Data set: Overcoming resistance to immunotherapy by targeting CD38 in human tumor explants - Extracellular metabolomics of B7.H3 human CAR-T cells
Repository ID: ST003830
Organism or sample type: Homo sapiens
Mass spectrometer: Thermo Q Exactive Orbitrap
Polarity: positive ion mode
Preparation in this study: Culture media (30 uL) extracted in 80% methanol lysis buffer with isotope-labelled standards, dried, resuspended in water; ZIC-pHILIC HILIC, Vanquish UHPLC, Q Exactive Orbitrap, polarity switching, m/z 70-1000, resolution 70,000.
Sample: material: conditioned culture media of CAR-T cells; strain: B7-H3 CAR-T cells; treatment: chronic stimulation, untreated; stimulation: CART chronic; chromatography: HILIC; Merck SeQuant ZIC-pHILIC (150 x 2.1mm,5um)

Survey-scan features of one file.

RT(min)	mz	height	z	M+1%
3.86	111.092	1.2e6	-	-
3.86	130.098	4.0e5	-	-
3.88	234.134	3.0e6	1	13
3.88	153.066	2.3e6	-	-
3.88	244.129	1.8e6	1	14
3.88	216.087	1.7e6	1	12
3.88	155.045	1.6e6	-	-
3.88	150.113	1.3e6	-	-
3.88	197.056	1.3e6	-	-
3.88	124.039	1.2e6	-	-
3.88	384.129	8.9e5	-	-
3.88	234.077	7.9e5	-	-
3.88	237.048	7.6e5	-	-
3.88	266.066	6.9e5	-	-
3.90	116.071	1.2e6	-	-
3.92	310.113	8.0e5	-	-
3.92	279.159	3.7e5	-	-
3.94	186.076	3.2e6	-	-
3.94	214.155	1.4e6	-	-
3.94	144.102	9.8e5	-	-
3.94	343.064	8.6e5	-	-
3.94	138.103	5.2e5	-	-
3.94	218.103	4.8e5	-	-
3.94	255.098	4.7e5	-	-
3.96	343.114	2.9e6	1	16
3.96	197.129	1.8e6	-	-
3.96	357.088	9.3e5	-	-
3.96	196.064	8.2e5	-	-
3.96	272.077	5.0e5	-	-
3.96	231.084	4.2e5	-	-
3.96	168.077	4.2e5	-	-
3.96	222.080	3.9e5	-	-
3.98	196.061	1.9e6	-	-
3.98	296.124	1.2e6	-	-
3.98	172.052	1.0e6	-	-
3.98	175.083	8.5e5	-	-
3.98	180.078	7.2e5	-	-
3.98	365.096	4.9e5	-	-
3.98	232.101	3.7e5	-	-
4.00	74.060	3.5e6	-	-
4.00	158.081	1.1e6	-	-
4.00	137.082	9.2e5	-	-
4.00	172.067	8.7e5	-	-
4.00	197.065	6.5e5	-	-
4.00	241.082	4.9e5	-	-
4.02	172.053	1.6e6	-	-
4.02	297.054	1.1e6	-	-
4.02	232.118	6.3e5	-	-
4.02	210.088	5.4e5	-	-
4.02	186.160	4.0e5	-	-
4.02	251.114	3.6e5	-	-
4.04	172.071	5.2e5	-	-
4.06	229.082	1.6e6	-	-
4.06	291.116	5.8e5	-	-
4.06	179.082	5.1e5	-	-
4.06	260.077	4.2e5	-	-
4.08	112.051	3.2e6	-	-
4.08	190.108	2.3e6	-	-
4.08	402.127	8.2e5	-	-
4.08	186.113	6.3e5	-	-
4.08	138.049	4.4e5	-	-
4.08	152.093	4.0e5	-	-
4.09	137.082	2.5e6	-	-
4.09	179.093	2.1e6	-	-
4.09	122.071	2.0e6	-	-
4.09	152.082	1.7e6	-	-
4.09	151.098	1.5e6	-	-
4.09	110.071	1.5e6	-	-
4.09	193.109	1.3e6	-	-
4.09	125.082	1.3e6	-	-
4.09	226.119	1.3e6	1	16
4.09	149.082	1.2e6	-	-
4.09	175.098	1.0e6	-	-
4.09	123.067	1.0e6	-	-
4.09	163.098	9.8e5	-	-
4.09	217.119	8.6e5	-	-
4.09	164.082	8.6e5	-	-
4.09	173.058	8.6e5	-	-
4.09	381.155	8.2e5	-	-
4.09	164.093	8.1e5	-	-
4.09	181.109	7.2e5	-	-
4.09	301.041	6.7e5	-	-
4.09	208.120	6.3e5	-	-
4.09	243.061	6.1e5	-	-
4.09	165.114	6.0e5	-	-
4.09	205.109	5.6e5	-	-
4.09	191.093	5.6e5	-	-
4.09	216.124	5.3e5	-	-
4.09	117.066	5.1e5	-	-
4.09	169.109	5.0e5	-	-
4.09	176.092	5.0e5	-	-
4.09	206.103	4.7e5	-	-
4.09	153.077	4.6e5	-	-
4.09	192.087	4.3e5	-	-
4.09	161.082	4.0e5	-	-
4.09	214.108	3.8e5	-	-
4.09	203.103	3.6e5	-	-
4.09	146.154	3.6e5	-	-
4.11	287.124	5.3e5	-	-
4.11	231.134	3.8e5	-	-
4.13	252.108	3.5e6	1	10
4.13	230.066	1.2e6	-	-
4.13	254.064	1.0e6	-	-
4.13	280.062	7.1e5	-	-
4.13	198.057	4.7e5	-	-
4.13	182.081	4.3e5	-	-
4.15	140.107	1.3e6	-	-
4.15	194.081	8.3e5	-	-
4.17	130.050	3.7e6	-	-
4.17	114.092	3.0e6	-	-
4.17	120.066	2.1e6	-	-
4.17	85.076	1.9e6	-	-
4.17	227.103	1.4e6	-	-
4.17	224.013	1.0e6	-	-
4.17	206.083	7.8e5	-	-
4.17	147.088	6.5e5	-	-
4.17	444.143	4.1e5	-	-
4.17	158.191	3.6e5	-	-
4.19	228.087	1.1e6	-	-
4.19	214.091	1.1e6	-	-
4.19	490.176	9.0e5	-	-
4.19	100.076	7.3e5	-	-
4.19	410.138	6.1e5	-	-
4.19	159.092	4.4e5	-	-
4.23	258.109	2.9e6	1	15
4.23	284.060	1.7e6	-	-
4.23	257.128	8.2e5	-	-
4.23	181.084	7.4e5	-	-
4.23	445.126	5.6e5	-	-
4.23	484.212	3.9e5	-	-
4.23	258.074	3.8e5	-	-
4.25	162.076	2.6e6	-	-
4.25	481.212	2.0e6	1	29
4.25	182.091	1.6e6	-	-
4.25	386.147	1.2e6	-	-
4.25	137.082	1.2e6	-	-
4.25	188.092	1.0e6	-	-
4.25	151.098	7.4e5	-	-
4.25	217.104	7.3e5	-	-
4.25	141.102	6.1e5	-	-
4.25	271.113	5.9e5	-	-
4.25	283.064	4.9e5	-	-
4.25	178.098	4.4e5	-	-
4.25	165.077	3.7e5	-	-
4.27	368.136	1.7e6	-	-
4.27	158.118	1.0e6	-	-
4.27	490.121	7.4e5	-	-
4.27	160.097	4.8e5	-	-
4.27	367.139	4.8e5	-	-
4.27	472.110	4.5e5	-	-
4.29	112.039	3.5e6	-	-
4.29	132.066	5.7e5	-	-
4.29	181.069	4.7e5	-	-
4.29	126.103	4.6e5	-	-
4.29	164.056	4.3e5	-	-
4.29	362.126	3.9e5	-	-
4.31	302.071	1.7e6	-	-
4.31	213.099	1.1e6	-	-
4.31	222.087	1.1e6	-	-
4.31	271.093	6.2e5	-	-
4.31	151.087	5.2e5	-	-
4.32	144.085	3.6e6	1	8
4.32	134.118	9.3e5	-	-
4.32	146.045	6.8e5	-	-
4.32	307.026	4.3e5	-	-
4.32	143.088	4.2e5	-	-
4.32	301.075	3.9e5	-	-
4.34	305.125	1.4e6	-	-
4.34	134.027	1.3e6	-	-
4.34	532.197	1.1e6	-	-
4.34	143.076	4.2e5	-	-
4.36	174.076	3.8e6	1	12
4.36	376.102	3.6e6	-	-
4.36	727.208	2.4e6	-	-
4.36	250.092	2.0e6	-	-
4.36	377.094	9.0e5	-	-
4.36	254.114	8.8e5	-	-
4.36	408.167	6.0e5	-	-
4.38	91.054	8.4e5	-	-
4.38	312.105	5.7e5	-	-
4.38	211.072	5.0e5	-	-
4.40	353.135	1.4e6	-	-
4.40	139.039	6.8e5	-	-
4.40	460.166	4.1e5	-	-
4.42	705.226	3.9e6	1	36
4.42	242.100	3.2e6	1	11
4.42	202.108	2.4e6	1	15
4.42	98.071	2.4e6	-	-
4.42	152.057	1.6e6	-	-
4.42	157.050	1.6e6	-	-
4.42	184.097	9.9e5	-	-
4.42	107.060	8.9e5	-	-
4.42	187.072	8.3e5	-	-
4.42	353.146	7.0e5	-	-
4.42	136.062	6.3e5	-	-
4.42	407.183	5.8e5	-	-
4.42	125.090	5.5e5	-	-
4.42	124.063	4.7e5	-	-
4.42	157.061	3.8e5	-	-
4.42	144.079	3.7e5	-	-
